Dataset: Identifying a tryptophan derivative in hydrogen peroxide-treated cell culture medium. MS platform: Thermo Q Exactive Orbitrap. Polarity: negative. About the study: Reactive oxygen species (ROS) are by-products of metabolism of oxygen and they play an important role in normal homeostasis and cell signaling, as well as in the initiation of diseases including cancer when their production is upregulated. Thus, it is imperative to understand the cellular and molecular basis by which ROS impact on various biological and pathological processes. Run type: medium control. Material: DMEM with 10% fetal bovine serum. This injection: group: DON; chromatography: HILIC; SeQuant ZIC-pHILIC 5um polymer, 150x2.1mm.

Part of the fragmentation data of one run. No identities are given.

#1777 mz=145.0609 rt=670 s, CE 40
strong (>30%): 52.200 78.294 79.727 105.424 124.151

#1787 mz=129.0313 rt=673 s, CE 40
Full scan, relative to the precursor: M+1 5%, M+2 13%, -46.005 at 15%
strong (>30%): 51.307 51.992 62.678 75.101 129.031

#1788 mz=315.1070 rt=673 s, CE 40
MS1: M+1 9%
strong (>30%): 217.162
medium (5-30%): 87.866 178.203 279.343

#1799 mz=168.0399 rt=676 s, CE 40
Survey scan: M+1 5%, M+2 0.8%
strong (>30%): 168.040
medium (5-30%): 50.037 74.076 151.013

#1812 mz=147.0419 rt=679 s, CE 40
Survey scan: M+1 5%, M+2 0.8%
strong (>30%): 103.052 129.031
medium (5-30%): 147.042
weak (<5%): 57.905

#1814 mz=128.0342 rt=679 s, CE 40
strong (>30%): 53.164 62.678 83.759 85.756 105.083 128.034

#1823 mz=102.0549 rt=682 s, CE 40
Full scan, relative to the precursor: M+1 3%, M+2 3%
strong (>30%): 69.860 84.246 86.096 89.824 95.636 97.015 102.055

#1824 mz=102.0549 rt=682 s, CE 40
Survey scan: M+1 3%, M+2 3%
strong (>30%): 52.441 73.656 77.055 79.268 79.290

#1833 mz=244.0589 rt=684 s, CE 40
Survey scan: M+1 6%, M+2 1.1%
strong (>30%): 62.590 63.420 92.428 94.837 170.085 219.539 226.269
medium (5-30%): 87.288 119.591

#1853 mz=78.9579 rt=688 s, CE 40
strong (>30%): 78.958
medium (5-30%): 62.679 74.093

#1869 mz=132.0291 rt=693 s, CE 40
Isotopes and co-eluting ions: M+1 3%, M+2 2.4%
strong (>30%): 88.039 132.029
medium (5-30%): 71.013 107.008

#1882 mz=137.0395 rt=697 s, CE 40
strong (>30%): 92.046
medium (5-30%): 74.023 75.012 119.016 137.040
weak (<5%): 80.878 133.887

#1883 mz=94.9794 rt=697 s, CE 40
strong (>30%): 76.969 94.979

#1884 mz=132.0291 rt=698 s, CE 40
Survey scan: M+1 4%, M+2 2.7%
strong (>30%): 89.036
medium (5-30%): 71.013 75.063 115.002 128.933

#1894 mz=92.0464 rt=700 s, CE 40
strong (>30%): 50.133 60.983 89.067 92.046

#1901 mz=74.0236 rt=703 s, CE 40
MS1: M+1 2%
strong (>30%): 53.167 62.678 69.838 74.024

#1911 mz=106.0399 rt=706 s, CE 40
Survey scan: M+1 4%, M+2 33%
strong (>30%): 106.040
medium (5-30%): 62.677 65.013

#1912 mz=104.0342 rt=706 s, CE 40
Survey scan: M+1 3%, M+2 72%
strong (>30%): 72.008 74.024
medium (5-30%): 61.962 104.034

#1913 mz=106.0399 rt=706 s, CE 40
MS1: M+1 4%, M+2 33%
strong (>30%): 65.013
medium (5-30%): 66.156 91.788 100.779

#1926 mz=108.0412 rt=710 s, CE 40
strong (>30%): 75.012 77.027
medium (5-30%): 55.455 58.827 70.217 71.147 89.370 108.041

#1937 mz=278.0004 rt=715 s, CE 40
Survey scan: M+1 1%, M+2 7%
strong (>30%): 217.803
medium (5-30%): 56.567 56.636 69.343 84.609 115.443 157.127 186.990 210.667

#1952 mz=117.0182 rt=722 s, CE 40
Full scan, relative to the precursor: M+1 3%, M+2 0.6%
strong (>30%): 73.028
medium (5-30%): 54.021 65.996 99.008

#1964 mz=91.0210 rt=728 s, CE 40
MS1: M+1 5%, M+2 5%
strong (>30%): 74.990
medium (5-30%): 59.966 64.911 73.908

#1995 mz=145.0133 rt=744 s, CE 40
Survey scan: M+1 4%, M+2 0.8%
strong (>30%): 59.369 111.905

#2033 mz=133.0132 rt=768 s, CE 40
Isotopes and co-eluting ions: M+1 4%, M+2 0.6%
strong (>30%): 71.013 115.003
medium (5-30%): 72.992 133.014

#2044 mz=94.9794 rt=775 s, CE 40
strong (>30%): 76.969 94.979

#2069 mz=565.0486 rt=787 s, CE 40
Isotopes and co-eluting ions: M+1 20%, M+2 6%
strong (>30%): 221.958 226.278 565.053
medium (5-30%): 78.958 99.027 104.117 127.874 157.130 354.736

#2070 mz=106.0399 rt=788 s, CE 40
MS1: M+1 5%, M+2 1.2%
strong (>30%): 57.209 57.387 64.018

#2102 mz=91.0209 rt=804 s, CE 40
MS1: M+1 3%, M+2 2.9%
strong (>30%): 74.990
medium (5-30%): 59.966 75.961 91.022

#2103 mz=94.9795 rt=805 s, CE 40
strong (>30%): 78.958
medium (5-30%): 65.331 76.509

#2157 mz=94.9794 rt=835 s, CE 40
strong (>30%): 78.958
medium (5-30%): 69.205 79.956 92.216
weak (<5%): 80.702

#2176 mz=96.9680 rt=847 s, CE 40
strong (>30%): 78.958 79.956
medium (5-30%): 72.788 72.793

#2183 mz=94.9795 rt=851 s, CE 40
strong (>30%): 76.969 94.979
weak (<5%): 51.929

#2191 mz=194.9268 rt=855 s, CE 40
strong (>30%): 96.959
medium (5-30%): 51.309 56.498 56.568 62.679 88.351

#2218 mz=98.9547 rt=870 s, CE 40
strong (>30%): 98.955
medium (5-30%): 81.952
weak (<5%): 75.015 81.146 82.298 83.292

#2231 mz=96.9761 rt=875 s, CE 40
strong (>30%): 79.956
medium (5-30%): 72.792
weak (<5%): 75.904

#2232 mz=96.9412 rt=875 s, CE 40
strong (>30%): 79.956
medium (5-30%): 72.791 72.796
weak (<5%): 78.958

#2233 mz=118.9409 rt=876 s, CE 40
strong (>30%): 95.951 118.941
medium (5-30%): 62.226 66.086 85.327 88.537 115.442

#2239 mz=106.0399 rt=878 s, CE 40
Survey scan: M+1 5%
strong (>30%): 50.052 59.017 60.040 60.917 63.924 63.938 64.906 67.931 70.972 77.875 82.881 84.065 100.954 101.031 101.077 103.915

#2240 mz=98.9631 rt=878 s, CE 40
strong (>30%): 81.952 98.963
medium (5-30%): 81.961

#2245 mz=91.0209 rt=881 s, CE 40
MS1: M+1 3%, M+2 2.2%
strong (>30%): 74.989
medium (5-30%): 59.966 75.961 83.062 91.021

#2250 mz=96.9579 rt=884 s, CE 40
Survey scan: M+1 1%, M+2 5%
strong (>30%): 96.959
medium (5-30%): 79.956
weak (<5%): 72.789 72.794 78.958

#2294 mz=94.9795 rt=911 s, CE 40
strong (>30%): 78.958 79.956
medium (5-30%): 51.109 52.370 72.792
weak (<5%): 88.387

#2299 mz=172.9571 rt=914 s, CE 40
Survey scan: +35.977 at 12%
strong (>30%): 154.946
medium (5-30%): 51.888 76.051 81.225 90.652 172.957

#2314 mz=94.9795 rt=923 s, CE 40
strong (>30%): 78.958 79.956
medium (5-30%): 52.948 78.966

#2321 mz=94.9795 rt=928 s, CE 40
strong (>30%): 76.969 94.979

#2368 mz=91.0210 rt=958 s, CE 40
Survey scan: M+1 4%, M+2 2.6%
strong (>30%): 74.990
medium (5-30%): 55.508 56.567 59.966 89.365 91.021

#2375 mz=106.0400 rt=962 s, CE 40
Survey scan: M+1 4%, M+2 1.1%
strong (>30%): 65.013 75.421 106.040
medium (5-30%): 51.583 57.215 71.523

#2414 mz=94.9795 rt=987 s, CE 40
strong (>30%): 78.958 79.956
medium (5-30%): 53.840 54.325 61.108 61.798 71.620 72.251 76.144 90.089

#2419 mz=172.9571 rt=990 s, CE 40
strong (>30%): 154.946
medium (5-30%): 76.969 154.550 172.957
weak (<5%): 51.308 55.627 59.255 62.678 70.633 136.218

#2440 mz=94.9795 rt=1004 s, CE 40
strong (>30%): 76.969 94.979

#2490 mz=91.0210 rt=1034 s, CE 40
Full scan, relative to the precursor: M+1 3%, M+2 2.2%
strong (>30%): 74.990
medium (5-30%): 59.966 75.961 91.021

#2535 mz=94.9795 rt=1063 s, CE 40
strong (>30%): 78.958 79.956
medium (5-30%): 78.966 85.956

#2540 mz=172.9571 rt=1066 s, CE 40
strong (>30%): 154.947
medium (5-30%): 76.969 172.958
weak (<5%): 70.003

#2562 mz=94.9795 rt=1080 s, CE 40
strong (>30%): 76.969 94.979
weak (<5%): 88.387

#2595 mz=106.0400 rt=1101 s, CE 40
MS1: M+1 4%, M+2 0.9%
strong (>30%): 56.828 57.418 91.901 100.561 103.572 106.040

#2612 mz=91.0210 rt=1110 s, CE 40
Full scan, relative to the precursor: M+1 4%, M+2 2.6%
strong (>30%): 74.990
medium (5-30%): 59.966 75.961

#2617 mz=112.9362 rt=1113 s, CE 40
strong (>30%): 79.956 112.936
medium (5-30%): 55.296 65.128 73.363 74.762 94.461 100.560

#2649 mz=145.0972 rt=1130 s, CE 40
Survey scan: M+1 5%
strong (>30%): 145.098
medium (5-30%): 112.374 124.254

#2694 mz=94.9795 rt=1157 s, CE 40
strong (>30%): 76.969 94.979

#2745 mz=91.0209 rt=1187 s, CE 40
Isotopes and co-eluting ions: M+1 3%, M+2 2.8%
strong (>30%): 74.990
medium (5-30%): 59.053 59.966 75.961 84.111 91.021

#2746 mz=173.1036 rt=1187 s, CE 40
strong (>30%): 131.082
medium (5-30%): 61.112 154.946 173.104

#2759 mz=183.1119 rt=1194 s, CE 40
strong (>30%): 138.092
medium (5-30%): 54.451 59.282 100.566 105.790 115.447 157.128

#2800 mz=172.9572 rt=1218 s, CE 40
strong (>30%): 154.946
medium (5-30%): 158.259 172.957
weak (<5%): 56.570 58.285 69.838 79.405 97.401 149.914

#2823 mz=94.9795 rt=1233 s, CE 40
strong (>30%): 76.969 94.980

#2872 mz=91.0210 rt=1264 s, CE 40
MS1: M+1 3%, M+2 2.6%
strong (>30%): 74.990
medium (5-30%): 59.966 75.961 91.021

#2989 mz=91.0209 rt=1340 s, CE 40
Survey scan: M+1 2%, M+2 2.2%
strong (>30%): 74.990
medium (5-30%): 56.035 59.966 64.987 75.961 86.918 91.021

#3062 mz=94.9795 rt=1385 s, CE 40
strong (>30%): 76.969 94.979
weak (<5%): 58.971

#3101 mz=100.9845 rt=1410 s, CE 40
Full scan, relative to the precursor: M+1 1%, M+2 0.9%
strong (>30%): 56.995 65.873 83.735 86.379

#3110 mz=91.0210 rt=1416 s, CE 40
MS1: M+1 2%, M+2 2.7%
strong (>30%): 74.990
medium (5-30%): 59.966 61.032 75.961 91.021

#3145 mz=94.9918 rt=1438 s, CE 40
strong (>30%): 76.969
medium (5-30%): 94.992
weak (<5%): 58.971

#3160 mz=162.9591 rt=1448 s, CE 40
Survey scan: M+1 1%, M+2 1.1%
strong (>30%): 56.995
medium (5-30%): 87.044 95.081 122.966 140.977 162.959

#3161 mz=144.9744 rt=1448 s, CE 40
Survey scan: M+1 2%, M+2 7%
strong (>30%): 52.896 54.820 61.099 62.848 69.222 78.494 100.566 127.572

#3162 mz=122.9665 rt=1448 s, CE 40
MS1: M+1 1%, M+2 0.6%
strong (>30%): 56.995 59.984
medium (5-30%): 94.446 98.564
